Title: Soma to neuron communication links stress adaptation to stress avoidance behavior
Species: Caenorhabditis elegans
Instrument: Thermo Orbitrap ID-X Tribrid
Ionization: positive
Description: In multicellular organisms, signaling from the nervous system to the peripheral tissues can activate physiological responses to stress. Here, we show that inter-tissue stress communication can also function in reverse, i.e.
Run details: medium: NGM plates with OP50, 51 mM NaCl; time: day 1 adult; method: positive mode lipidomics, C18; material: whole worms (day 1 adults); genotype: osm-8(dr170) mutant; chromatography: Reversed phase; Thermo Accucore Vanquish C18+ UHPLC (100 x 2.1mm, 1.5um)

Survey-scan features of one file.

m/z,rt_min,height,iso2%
714.4340,2.78,1.3e5,-
366.2485,2.78,1.2e5,-
441.2999,2.78,1.0e5,-
439.2305,2.78,1.0e5,-
325.2737,2.80,4.0e5,-
424.3633,2.80,3.9e5,-
458.3475,2.80,1.9e5,-
381.1883,2.80,1.2e5,-
359.2064,2.80,1.2e5,-
399.2375,2.80,1.0e5,-
764.4335,2.83,2.2e5,-
702.5357,2.83,1.3e5,-
908.6199,2.83,1.2e5,-
299.2581,2.83,1.2e5,-
406.2071,2.83,1.0e5,-
440.3733,2.83,1.0e5,-
458.3839,2.83,1.0e5,-
530.3216,2.85,8.7e5,-
592.3602,2.85,4.0e5,-
538.3127,2.85,3.0e5,-
594.3763,2.85,3.0e5,-
568.3363,2.85,1.5e5,-
385.2925,2.85,1.3e5,-
327.1412,2.85,1.3e5,-
363.2892,2.85,1.0e5,-
504.3531,2.85,9.9e4,-
380.3370,2.88,3.5e5,-
307.2631,2.88,3.5e5,-
608.3932,2.88,1.7e5,-
482.2960,2.88,1.1e5,-
327.2894,2.88,9.7e4,-
786.5032,2.90,4.8e5,29
392.2278,2.90,4.4e5,-
400.3421,2.90,3.8e5,-
363.3105,2.90,2.6e5,-
336.3109,2.90,2.2e5,-
506.2962,2.90,1.8e5,-
393.7550,2.90,1.5e5,-
510.2908,2.90,1.2e5,-
302.1597,2.90,1.2e5,-
470.3839,2.90,9.7e4,-
309.2788,2.93,6.1e5,-
402.3577,2.93,2.9e5,-
732.4232,2.93,1.4e5,-
786.4549,2.93,1.4e5,-
272.2584,2.93,1.3e5,-
624.3870,2.93,1.2e5,-
428.3733,2.93,1.1e5,-
336.2380,2.93,1.0e5,-
429.3187,2.93,1.0e5,-
694.4289,2.95,4.0e5,-
610.3708,2.95,2.5e5,-
322.2741,2.95,2.2e5,-
386.3265,2.95,1.3e5,-
669.4557,2.95,1.1e5,-
615.4872,2.95,1.0e5,-
636.3869,2.98,9.0e5,-
319.2843,2.98,7.5e5,-
710.4230,2.98,2.3e5,-
341.2662,2.98,2.2e5,-
660.3868,2.98,1.6e5,-
571.4611,2.98,1.3e5,-
391.2524,2.98,1.2e5,-
408.3683,2.98,1.2e5,-
499.2514,2.98,1.1e5,-
316.2482,2.98,1.0e5,-
615.3462,3.00,6.1e5,-
644.3925,3.00,5.4e5,-
492.3247,3.00,3.4e5,-
732.4446,3.00,3.2e5,-
423.2198,3.00,2.3e5,-
364.3421,3.00,2.2e5,-
630.3827,3.00,1.0e5,-
437.2576,3.00,1.0e5,-
579.2748,3.03,2.8e5,-
692.4128,3.03,1.6e5,-
663.4065,3.03,1.1e5,-
708.4449,3.03,1.1e5,-
600.3352,3.03,9.8e4,-
671.4119,3.03,9.8e4,-
426.3578,3.05,8.3e5,-
702.9531,3.05,5.7e5,-
557.2930,3.05,5.2e5,-
275.2580,3.05,3.0e5,-
413.3048,3.05,1.6e5,-
494.2866,3.08,2.5e5,-
730.4282,3.08,1.5e5,-
487.3609,3.08,1.2e5,-
347.2259,3.08,1.2e5,-
739.9716,3.08,9.8e4,-
370.3680,3.10,5.0e5,-
664.4183,3.10,3.4e5,-
670.4078,3.10,2.6e5,-
429.2998,3.10,2.1e5,-
525.3535,3.10,1.9e5,-
269.1387,3.10,1.6e5,-
549.3292,3.10,1.4e5,-
305.2474,3.10,1.2e5,-
1165.7468,3.13,1.0e6,31
389.2538,3.13,2.3e5,-
270.2791,3.13,2.1e5,-
703.9562,3.13,1.8e5,-
527.4347,3.13,1.4e5,-
356.3523,3.13,1.2e5,-
1404.8988,3.13,1.1e5,-
262.1649,3.13,1.1e5,-
703.4548,3.16,4.9e5,-
469.3057,3.16,2.5e5,-
600.4683,3.16,1.9e5,-
483.4085,3.16,1.7e5,-
622.4088,3.16,1.5e5,-
382.2434,3.16,1.2e5,-
324.2016,3.16,1.0e5,-
298.2740,3.18,3.8e5,-
755.4690,3.18,2.1e5,-
787.5260,3.18,1.9e5,-
488.3217,3.18,1.3e5,-
421.2627,3.18,1.2e5,-
502.2904,3.21,8.9e5,-
556.4419,3.21,2.8e5,-
281.2475,3.21,2.3e5,-
698.4003,3.21,1.5e5,-
292.1754,3.21,1.4e5,-
740.4732,3.21,1.4e5,-
872.5058,3.21,1.3e5,-
595.3800,3.21,1.3e5,-
316.2846,3.21,1.2e5,-
1008.7006,3.23,7.1e5,-
377.3260,3.23,4.1e5,-
660.4237,3.23,4.0e5,-
575.3454,3.23,3.1e5,-
494.3236,3.23,1.6e5,-
916.5180,3.23,1.5e5,-
652.4183,3.23,1.4e5,-
675.4063,3.23,1.0e5,-
421.3521,3.23,9.9e4,-
608.3925,3.26,8.4e5,-
896.4635,3.26,8.0e5,-
684.4233,3.26,3.6e5,-
744.4438,3.26,2.8e5,-
332.8717,3.26,2.1e5,-
1018.5817,3.26,1.6e5,-
357.1907,3.26,1.1e5,-
504.2803,3.26,1.1e5,-
1050.7472,3.28,6.4e5,-
587.4527,3.28,6.1e5,-
594.3762,3.28,4.3e5,-
512.4158,3.28,3.2e5,-
567.3550,3.28,2.7e5,-
527.3871,3.28,2.6e5,-
900.5231,3.28,2.4e5,-
550.3745,3.28,2.2e5,-
633.3825,3.28,1.6e5,-
438.3578,3.28,1.4e5,-
316.3210,3.28,1.0e5,-
512.3934,3.28,9.7e4,-
648.3868,3.31,3.9e5,-
758.4597,3.31,2.8e5,-
770.4599,3.31,2.0e5,-
522.3280,3.31,1.9e5,-
696.4233,3.31,1.4e5,-
748.4387,3.31,1.4e5,-
882.5125,3.31,1.2e5,-
313.2010,3.31,1.1e5,-
339.2529,3.31,1.1e5,-
632.3921,3.33,6.8e5,-
394.3525,3.33,6.6e5,-
786.5035,3.33,5.0e5,33
468.3893,3.33,4.1e5,-
414.3578,3.33,3.6e5,-
734.4596,3.33,1.9e5,-
478.2645,3.33,1.4e5,-
273.1697,3.33,1.2e5,-
383.2048,3.33,1.2e5,-
393.2314,3.33,1.1e5,-
351.3303,3.33,1.0e5,-
378.3294,3.33,1.0e5,-
624.3872,3.36,7.2e5,-
708.4445,3.36,4.0e5,-
422.3839,3.36,1.7e5,-
919.5368,3.36,1.1e5,-
590.3454,3.38,1.4e5,-
834.4751,3.38,1.3e5,-
294.1911,3.38,1.2e5,-
425.2146,3.38,1.2e5,-
383.1677,3.38,1.2e5,-
289.2737,3.41,7.4e5,-
424.3632,3.41,5.4e5,-
688.4179,3.41,4.2e5,-
642.3744,3.41,2.6e5,-
714.4338,3.41,2.5e5,-
323.2944,3.41,1.9e5,-
306.3002,3.41,1.5e5,-
504.3168,3.41,1.4e5,-
429.3187,3.41,1.3e5,-
397.1833,3.41,1.1e5,-
390.2849,3.41,1.1e5,-
336.2380,3.41,1.0e5,-
368.2279,3.41,1.0e5,-
658.4078,3.43,6.0e5,-
